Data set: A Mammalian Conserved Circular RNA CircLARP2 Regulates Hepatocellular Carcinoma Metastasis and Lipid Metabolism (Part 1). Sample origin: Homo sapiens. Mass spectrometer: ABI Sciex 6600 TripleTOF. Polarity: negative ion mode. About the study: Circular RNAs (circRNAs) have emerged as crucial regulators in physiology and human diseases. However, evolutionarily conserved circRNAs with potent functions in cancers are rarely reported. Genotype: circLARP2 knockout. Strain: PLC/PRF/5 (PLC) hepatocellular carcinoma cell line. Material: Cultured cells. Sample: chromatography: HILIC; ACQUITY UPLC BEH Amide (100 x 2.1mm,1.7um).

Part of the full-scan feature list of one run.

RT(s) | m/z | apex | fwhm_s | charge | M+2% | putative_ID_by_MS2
623 | 836.5845 | 3.8e6 | 9 | 1 | - |
623 | 1472.0522 | 2.4e6 | 6 | 1 | 45 |
623 | 850.5996 | 1.7e6 | 8 | 1 | - |
623 | 856.6037 | 1.6e6 | 11 | 1 | - |
624 | 748.5308 | 9.4e7 | 8 | 1 | 13 | C43H75NO7P-
624 | 760.5290 | 8.8e6 | 8 | 1 | - | C44H76NO7P [M-H]-
624 | 880.6082 | 5.4e6 | 13 | 1 | 17 | PC 40:5, C48H86NO8P [M+HCOO]-
624 | 1456.0793 | 1.6e6 | 6 | 1 | 52 |
625 | 698.5158 | 1.0e7 | 9 | 1 | 13 | C39H73NO7P-
625 | 814.5987 | 5.3e6 | 9 | 1 | - |
626 | 1482.0950 | 2.7e6 | 6 | 1 | 46 |
626 | 778.5637 | 1.2e8 | 7 | 1 | 13 |
626 | 775.6004 | 4.2e7 | 6 | 1 | 12 | SM 36:1;O2, C41H83N2O6P [M+HCOO]-
626 | 863.5679 | 1.3e7 | 7 | 1 | 15 | PI 36:1, C45H85O13P [M-H]-
626 | 718.5424 | 1.1e7 | 7 | 1 | 12 |
626 | 728.5270 | 1.1e7 | 8 | 1 | 13 | PE 35:2, C40H76NO8P [M-H]-
626 | 715.5788 | 6.6e6 | 6 | 1 | 11 | C40H81N2O6P [M-H]-
626 | 1512.1234 | 1.6e6 | 5 | 1 | 42 |
627 | 774.5440 | 7.1e6 | 7 | 1 | - |
627 | 1538.1416 | 5.7e6 | 6 | 1 | 54 |
627 | 1508.1122 | 2.7e6 | 6 | 1 | 45 |
627 | 843.5980 | 2.3e6 | 19 | - | - |
628 | 1535.1806 | 2.3e6 | 7 | 1 | 52 |
628 | 906.6268 | 2.3e6 | 7 | 1 | - | PC 42:6, C50H88NO8P [M+HCOO]-
628 | 934.6519 | 2.3e6 | 7 | 1 | - | C49H92NO15-
629 | 901.5840 | 3.0e6 | 7 | 1 | 18 | PI 39:3, C48H87O13P [M-H]-
631 | 774.5717 | 2.3e6 | 5 | - | - |
632 | 1564.1585 | 7.8e7 | 7 | 1 | 51 |
632 | 872.5681 | 2.6e6 | 12 | 1 | 18 |
632 | 745.5051 | 1.3e6 | 8 | - | - |
633 | 804.5793 | 1.1e9 | 8 | 1 | 14 |
633 | 744.5579 | 8.9e7 | 8 | 1 | 12 |
633 | 804.1557 | 4.5e6 | 7 | - | - |
633 | 750.5722 | 2.0e6 | 7 | 1 | - |
633 | 805.1444 | 1.9e6 | 8 | - | - |
633 | 836.6067 | 1.5e6 | 6 | 1 | - |
636 | 1590.1742 | 3.0e7 | 8 | 1 | 56 |
636 | 760.5321 | 6.1e6 | 8 | 1 | - | C44H76NO7P [M-H]-
637 | 1548.1303 | 1.6e6 | 6 | 1 | - |
638 | 854.5942 | 9.2e6 | 8 | 1 | - | PC 38:4, C46H84NO8P [M+HCOO]-
638 | 698.5162 | 8.2e6 | 9 | 1 | 13 | C39H73NO7P-
638 | 1550.1219 | 2.9e6 | 7 | 1 | 57 |
638 | 788.5481 | 2.9e7 | 11 | 1 | - |
638 | 1574.1448 | 2.2e6 | 7 | 1 | - |
638 | 831.0490 | 1.8e6 | 6 | 1 | - |
639 | 830.5949 | 5.4e8 | 10 | 1 | 15 | PC 36:2, C44H84NO8P [M+HCOO]-
639 | 790.5424 | 6.8e7 | 6 | 1 | 14 | C45H78NO8P [M-H]-
639 | 770.5734 | 3.9e7 | 10 | 1 | 13 |
639 | 1616.1893 | 1.8e7 | 7 | 1 | 54 |
639 | 1576.1380 | 4.9e6 | 6 | 1 | 46 |
640 | 740.5264 | 6.7e6 | 7 | 1 | 14 | PE 36:3, C41H76NO8P [M-H]-
640 | 880.6115 | 5.8e6 | 7 | 1 | 19 | PC 40:5, C48H86NO8P [M+HCOO]-
640 | 814.5997 | 5.4e6 | 14 | 1 | 11 |
640 | 816.5596 | 2.7e6 | 7 | 1 | - | C47H80NO8P [M-H]-
641 | 710.5155 | 2.3e6 | 6 | 1 | - |
641 | 915.6008 | 2.1e6 | 15 | 1 | - | PI 40:3, C49H89O13P [M-H]-
641 | 899.5843 | 1.5e6 | 11 | 1 | - |
641 | 716.5626 | 1.4e6 | 9 | 1 | - |
642 | 838.6233 | 4.4e6 | 7 | 1 | - |
643 | 582.5124 | 5.2e7 | 6 | 1 | 9 | C35H68NO5-
643 | 776.5852 | 9.6e6 | 9 | 1 | 13 |
643 | 536.5066 | 9.1e6 | 6 | 1 | 8 |
643 | 863.5662 | 1.7e6 | 6 | 1 | 23 | PI 36:1, C45H85O13P [M-H]-
644 | 736.5317 | 7.0e6 | 7 | 1 | 11 |
644 | 898.5836 | 2.9e6 | 12 | - | - |
645 | 774.5469 | 1.4e7 | 8 | 1 | 18 | C45H78NO7P [M-H]-
646 | 766.5420 | 1.2e7 | 9 | 1 | 14 |
646 | 802.6029 | 2.8e6 | 9 | 1 | - |
647 | 748.5314 | 3.3e7 | 8 | 1 | - | C43H76NO7P [M-H]-
647 | 862.5999 | 1.6e7 | 7 | 1 | - | C48H84NO7P [M+HCOO]-
647 | 762.5429 | 2.6e6 | 8 | 1 | 16 |
647 | 732.5579 | 2.0e6 | 10 | 1 | 13 |
648 | 792.5800 | 2.3e7 | 9 | 1 | 13 | PC 33:0, C41H82NO8P [M+HCOO]-
648 | 690.5105 | 4.4e6 | 7 | 1 | 13 | PE 32:0, C37H74NO8P [M-H]-
648 | 800.5599 | 2.4e6 | 7 | 1 | - |
650 | 889.5842 | 3.7e7 | 7 | 1 | 16 | PI 38:2, C47H87O13P [M-H]-
650 | 856.6103 | 2.3e7 | 9 | 1 | 16 | PC 38:3, C46H86NO8P [M+HCOO]-
650 | 812.5842 | 7.6e6 | 8 | 1 | - | C44H82NO7P [M+HCOO]-
651 | 814.5626 | 1.6e6 | 20 | 1 | - | C44H81NO10P-
651 | 796.5890 | 1.6e6 | 8 | 1 | - | C45H84NO8P [M-H]-
652 | 724.5314 | 1.4e7 | 8 | 1 | 12 |
652 | 754.5416 | 1.6e6 | 12 | 1 | 18 | PE 37:3, C42H78NO8P [M-H]-
653 | 838.5988 | 3.6e6 | 12 | 1 | - | C46H84NO7P [M+HCOO]-
653 | 608.5283 | 2.0e6 | 7 | 1 | 9 | C37H70NO5-
654 | 772.5977 | 3.8e6 | 7 | 1 | 14 |
654 | 784.5135 | 3.0e6 | 7 | 1 | 13 |
654 | 1502.1214 | 2.6e6 | 8 | 1 | 40 |
654 | 777.6186 | 2.2e6 | 7 | 1 | 14 | SM 36:0;O2, C41H85N2O6P [M+HCOO]-
654 | 1490.1237 | 1.3e6 | 7 | 1 | 56 |
655 | 716.5264 | 2.3e8 | 8 | 1 | 11 |
655 | 1434.0583 | 5.5e6 | 6 | 1 | 40 | C78H151N2O16P2-
656 | 686.5157 | 7.8e6 | 8 | 1 | 10 | C38H74NO7P [M-H]-
657 | 736.5320 | 5.8e6 | 8 | 1 | 15 |
657 | 1484.0759 | 4.3e6 | 6 | 1 | - |
657 | 1460.0747 | 3.9e6 | 6 | 1 | 47 |
659 | 766.5420 | 2.0e8 | 7 | 1 | 13 |
659 | 1510.0904 | 6.2e6 | 7 | 1 | 46 |
659 | 1534.0884 | 2.8e6 | 6 | 1 | 60 |
659 | 834.5292 | 1.8e6 | 8 | 1 | 23 |
659 | 792.5555 | 2.0e7 | 7 | 1 | 16 | PE 40:5, C45H80NO8P [M-H]-
659 | 864.6153 | 9.5e6 | 8 | 1 | - |
659 | 915.6012 | 2.9e6 | 8 | 1 | 16 | PI 40:3, C49H89O13P [M-H]-
660 | 742.5423 | 2.1e8 | 9 | 1 | 12 |
660 | 702.5473 | 6.3e6 | 7 | 1 | - | C39H77NO7P-
660 | 1486.0909 | 4.5e6 | 7 | 1 | 37 |
660 | 1460.1069 | 2.8e6 | 5 | 1 | - |
660 | 712.5314 | 2.6e6 | 9 | 1 | - |
660 | 810.5292 | 2.6e6 | 10 | 1 | 13 |
661 | 762.5688 | 6.0e7 | 7 | 1 | - |
661 | 1464.8994 | 1.2e7 | 7 | 1 | 36 |
664 | 840.6145 | 5.2e6 | 10 | 1 | 16 |
664 | 858.6172 | 2.9e6 | 9 | - | - |
665 | 1438.8837 | 4.3e6 | 7 | 1 | 40 |
665 | 856.5717 | 1.3e6 | 6 | 1 | - |
666 | 788.5841 | 1.5e8 | 7 | 1 | - |
666 | 728.5628 | 1.4e7 | 7 | 1 | - | C41H79NO7P-
666 | 866.6305 | 5.5e6 | 8 | 1 | 16 |
666 | 1532.1686 | 3.2e6 | 6 | 1 | 63 |
666 | 581.5283 | 2.6e6 | 7 | 1 | 11 |
666 | 1562.1821 | 1.8e6 | 7 | 1 | - |
667 | 1261.8200 | 1.8e6 | 6 | 1 | 32 |
668 | 818.5947 | 5.0e7 | 10 | 1 | 15 |
668 | 838.5997 | 9.1e6 | 7 | 1 | - |
668 | 758.5734 | 3.6e6 | 10 | 1 | 18 | C42H81NO8P-
668 | 903.6008 | 2.0e6 | 7 | 1 | 20 | PI 39:2, C48H89O13P [M-H]-
669 | 584.5281 | 7.1e6 | 7 | 1 | 9 |
669 | 754.5788 | 2.5e6 | 10 | 1 | - |
669 | 1518.1319 | 1.3e6 | 7 | 1 | - |
670 | 814.5999 | 3.6e7 | 10 | 1 | - | C44H84NO7P [M+HCOO]-
670 | 844.6103 | 3.0e7 | 9 | 1 | 16 | PC 37:2, C45H86NO8P [M+HCOO]-
670 | 784.5893 | 1.8e6 | 9 | 1 | 17 | C44H84NO8P [M-H]-
670 | 1564.2046 | 1.4e6 | 18 | 1 | 37 |
670 | 883.6303 | 1.3e6 | 16 | 1 | - |
671 | 774.5472 | 1.0e8 | 8 | 1 | - |
671 | 764.5841 | 6.7e7 | 8 | 1 | 12 |
671 | 704.5624 | 6.5e6 | 8 | 1 | 11 | C39H79NO7P-
671 | 1494.1327 | 1.5e6 | 5 | 1 | 66 |
672 | 1520.1471 | 2.9e6 | 7 | 1 | 49 |
672 | 800.5625 | 2.0e6 | 7 | 1 | - | C47H80NO7P [M-H]-
672 | 750.5471 | 1.2e7 | 22 | 1 | - |
672 | 1510.1842 | 2.3e6 | 8 | 1 | 42 |
673 | 724.5316 | 2.7e7 | 7 | 1 | 11 |
674 | 1470.1324 | 1.4e6 | 7 | 1 | - |
675 | 730.5778 | 2.2e7 | 10 | 1 | 12 | C41H81NO7P-
675 | 754.5420 | 3.2e6 | 6 | 1 | 13 | PE 37:3, C42H78NO8P [M-H]-
677 | 790.5997 | 2.6e8 | 11 | 1 | 13 |
677 | 1536.1995 | 8.5e6 | 9 | 1 | 50 |
678 | 858.5857 | 3.1e6 | 11 | 1 | 18 |
678 | 1562.2151 | 2.7e6 | 8 | 1 | - |
679 | 816.6152 | 5.0e7 | 10 | 1 | 13 | C44H86NO7P [M+HCOO]-
679 | 776.5612 | 1.8e7 | 9 | 1 | 15 | C45H80NO7P [M-H]-
679 | 596.5279 | 2.2e6 | 6 | 1 | - | C36H70NO5-
679 | 780.5582 | 2.0e6 | 10 | 1 | 20 |
680 | 840.6154 | 1.0e7 | 9 | 1 | - | C46H86NO7P [M+HCOO]-
682 | 756.5937 | 3.6e6 | 10 | 1 | 12 |
682 | 712.5312 | 2.1e6 | 8 | 1 | - |
682 | 866.6312 | 4.4e6 | 7 | 1 | 17 |
682 | 802.5758 | 3.1e6 | 7 | 1 | - | C47H82NO7P [M-H]-
682 | 584.5279 | 1.3e6 | 7 | - | - |
684 | 870.6266 | 2.7e6 | 8 | 1 | 19 | PC 39:3, C47H88NO8P [M+HCOO]-
684 | 674.5156 | 1.0e7 | 7 | 1 | 11 | C37H74NO7P [M-H]-
684 | 792.5582 | 8.6e6 | 7 | 1 | - |
685 | 1446.1328 | 1.3e6 | 10 | 1 | 42 |
686 | 768.5576 | 1.6e7 | 13 | 1 | 14 | PE 38:3, C43H80NO8P [M-H]-
687 | 882.6264 | 2.0e6 | 9 | 1 | 15 |
688 | 856.6103 | 7.1e6 | 8 | 1 | - | PC 38:3, C46H86NO8P [M+HCOO]-
689 | 730.5422 | 2.1e7 | 8 | 1 | 13 | C40H78NO8P [M-H]-
689 | 1402.0688 | 7.0e6 | 7 | 1 | 44 | C78H151N2O14P2-
689 | 768.5190 | 4.9e6 | 10 | 1 | 13 | C40H76NNaO9P-
689 | 803.6047 | 1.6e6 | 10 | - | - |
690 | 700.5315 | 2.6e8 | 9 | 1 | 11 | C39H75NO7P-
690 | 1452.0845 | 3.4e6 | 7 | 1 | 48 |
691 | 750.5471 | 7.5e7 | 7 | 1 | 13 | C43H77NO7P-
691 | 756.5579 | 8.3e6 | 10 | 1 | 13 | PE 37:2, C42H80NO8P [M-H]-
691 | 778.6003 | 6.0e6 | 11 | 1 | 15 |
691 | 738.5476 | 1.9e6 | 18 | 1 | - | C42H78NO7P [M-H]-
691 | 818.5347 | 1.4e6 | 8 | 1 | 16 |
692 | 776.5622 | 2.3e7 | 7 | 1 | 11 | C45H79NO7P-
692 | 1428.0851 | 3.1e6 | 7 | 1 | 45 |
692 | 780.5580 | 2.1e6 | 7 | 1 | - |
692 | 1478.0994 | 1.7e6 | 7 | 1 | 53 | C84H155N2O14P2-
692 | 908.6425 | 1.4e6 | 8 | 1 | 17 | PC 42:5, C50H90NO8P [M+HCOO]-
693 | 726.5473 | 7.3e7 | 10 | 1 | 12 | C41H77NO7P-
694 | 794.5342 | 1.7e6 | 8 | 1 | 13 | C42H78NNaO9P-
695 | 804.6160 | 2.6e6 | 8 | 1 | - |
695 | 1488.1418 | 1.7e6 | 9 | 1 | 58 |
695 | 676.5309 | 1.5e6 | 7 | 1 | 10 |
696 | 806.5947 | 2.6e7 | 7 | 1 | 13 |
696 | 746.5732 | 2.2e6 | 7 | 1 | - |
696 | 1452.9000 | 1.8e6 | 7 | 1 | 39 |
696 | 1514.1566 | 1.6e6 | 9 | 1 | 49 |
696 | 988.6989 | 1.6e6 | 7 | 1 | 20 | C53H98NO15-
697 | 829.6481 | 1.9e7 | 7 | 1 | 16 | C46H90N2O8P-
697 | 769.6248 | 2.2e6 | 7 | 1 | - |
698 | 917.6166 | 3.2e6 | 7 | 1 | 16 | PI 40:2, C49H91O13P [M-H]-
698 | 962.6813 | 1.7e6 | 6 | 1 | 16 |
699 | 803.6339 | 1.3e7 | 8 | 1 | 12 | SM 38:1;O2, C43H87N2O6P [M+HCOO]-
699 | 743.6098 | 1.9e6 | 8 | 1 | 9 |
700 | 802.6009 | 5.4e6 | 10 | - | - |
701 | 900.5980 | 3.5e6 | 15 | 1 | 18 |
